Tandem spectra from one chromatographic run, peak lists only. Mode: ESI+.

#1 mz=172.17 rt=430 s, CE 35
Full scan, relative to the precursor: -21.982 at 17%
130.8663: 10000
153.9942: 2722
130.0207: 1481
126.0206: 1460
155.1656: 812
148.9124: 262
116.0198: 178
113.1176: 142

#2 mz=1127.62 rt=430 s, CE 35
971.4069: 10000
646.3645: 1791

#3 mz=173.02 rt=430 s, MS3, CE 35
117.0766: 10000
114.8463: 6919
59.0002: 2644
99.7827: 2283
101.0600: 984

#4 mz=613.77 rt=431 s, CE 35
392.1033: 10000
567.3702: 8799

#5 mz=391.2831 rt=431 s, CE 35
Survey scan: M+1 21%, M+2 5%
279.9136: 10000
279.2360: 9038
149.9460: 6978
149.0892: 6611
167.0334: 4709
260.2667: 3491
350.9930: 2150
374.1620: 1737
168.0228: 1677
382.7741: 568

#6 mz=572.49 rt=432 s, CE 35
562.4828: 10000
530.9893: 5151
550.0544: 4451
513.7855: 3560
304.7096: 2690
554.3132: 2559
553.6434: 1324

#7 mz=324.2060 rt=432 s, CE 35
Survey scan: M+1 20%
269.2888: 10000
268.2161: 3384
284.2253: 253
212.0499: 233
307.3063: 191
253.1082: 117

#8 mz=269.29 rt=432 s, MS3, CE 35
213.1229: 10000
212.1129: 4255
253.2824: 648
185.0129: 463
149.1547: 190
252.5302: 167
251.3718: 152
225.1661: 125

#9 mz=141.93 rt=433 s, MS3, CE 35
97.8112: 10000
102.6740: 925
114.0900: 250

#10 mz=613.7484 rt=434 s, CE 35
572.2420: 10000
464.3828: 6050
539.2606: 3853
384.7032: 3369
503.0713: 2761
570.6761: 2393
594.9821: 1155

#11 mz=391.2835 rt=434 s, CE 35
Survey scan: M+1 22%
279.9584: 10000
149.0780: 9531
166.9153: 4536
149.9557: 4402
278.7746: 2418
261.7831: 2190
260.7563: 1991
346.1256: 1263
229.2652: 1052
347.8438: 685

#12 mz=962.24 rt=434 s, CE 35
448.7321: 10000

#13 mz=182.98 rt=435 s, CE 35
141.8777: 10000
165.0622: 313

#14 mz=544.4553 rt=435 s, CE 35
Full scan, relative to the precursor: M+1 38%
271.2633: 10000
457.9275: 8003
416.1149: 7139
440.7452: 7085
412.2913: 5977
439.9669: 5527
366.9102: 4858
263.0397: 4814
384.3034: 4639
539.8745: 4146

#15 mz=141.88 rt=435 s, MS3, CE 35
97.8222: 10000
113.7959: 676

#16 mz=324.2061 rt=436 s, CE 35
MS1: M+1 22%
268.1815: 10000
212.1637: 257

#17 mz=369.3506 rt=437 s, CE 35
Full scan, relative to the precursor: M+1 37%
243.2630: 10000
203.2223: 8398
161.0675: 7896
287.3087: 7246
233.2647: 6646
215.2515: 6636
273.1726: 6299
135.1011: 6221
204.9663: 4243
285.1679: 3643

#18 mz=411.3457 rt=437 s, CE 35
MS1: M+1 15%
137.0000: 10000
393.2503: 7871
183.0317: 7227
238.9730: 6143
310.8129: 3232
369.8048: 1995
365.9852: 1560
138.9546: 1343

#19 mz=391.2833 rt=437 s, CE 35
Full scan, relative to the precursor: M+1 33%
149.1606: 10000
278.9264: 4688
167.0281: 4346
261.2116: 4282
297.8552: 2183
373.8292: 1860
350.8484: 1790
167.8396: 1497
349.0952: 1174
262.0697: 1034

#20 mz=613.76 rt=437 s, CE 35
595.3942: 10000
578.0652: 5225
515.9525: 3625
566.9376: 2742
483.2844: 2120
485.6882: 1642

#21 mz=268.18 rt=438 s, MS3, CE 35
212.1341: 10000
252.1345: 696

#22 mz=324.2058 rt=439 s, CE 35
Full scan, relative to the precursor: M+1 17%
268.1505: 10000
212.1546: 204

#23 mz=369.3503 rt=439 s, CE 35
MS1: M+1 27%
287.2703: 10000
327.3401: 4966
243.2599: 4929
217.1169: 4561
273.2267: 4478
229.2152: 3906
135.1512: 3765
245.2718: 3752
189.0133: 2411
259.2214: 2312

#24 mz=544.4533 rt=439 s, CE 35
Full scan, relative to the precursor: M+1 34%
439.4897: 10000
411.4076: 7793
271.2775: 4729
299.2738: 3945
327.3079: 2598
472.0519: 1464
485.1701: 1088
473.1323: 428
486.3591: 226
393.3615: 182

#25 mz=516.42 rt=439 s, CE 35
411.4031: 10000
271.1918: 5054
299.2269: 4192
327.3518: 3796
242.9933: 2542
383.2969: 1733
215.1266: 696
480.1379: 667
379.8699: 252

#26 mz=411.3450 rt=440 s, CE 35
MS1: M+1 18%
388.0037: 10000
382.2364: 8389
385.4015: 7383
182.8517: 6108
210.7834: 4915
366.9131: 4646
267.1504: 3176
239.0499: 2181
370.1216: 2013
223.2049: 2009

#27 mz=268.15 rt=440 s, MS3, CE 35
212.1263: 10000
252.0950: 614
184.1386: 109

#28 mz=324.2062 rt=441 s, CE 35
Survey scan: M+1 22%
268.2378: 10000
212.0426: 441

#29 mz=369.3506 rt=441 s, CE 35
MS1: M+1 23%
287.2972: 10000
233.1488: 7764
215.1658: 3381
161.1472: 2905
135.0031: 2378
147.1134: 2029
313.6814: 1620
205.0527: 1088
268.1828: 1029
333.7080: 851

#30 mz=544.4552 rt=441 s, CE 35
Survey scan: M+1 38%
439.4969: 10000
411.4615: 4536
271.3024: 3586
355.1959: 2607
500.1566: 2081
243.1581: 1404
467.5699: 1377
327.2709: 562
499.1140: 557
473.7567: 528

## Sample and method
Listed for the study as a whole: food metagenome, blank sample
Acquired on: LTQ-FT (Thermo Fisher Scientific)
Sample: food: Cheese (Parmesan); organism: food metagenome
Project: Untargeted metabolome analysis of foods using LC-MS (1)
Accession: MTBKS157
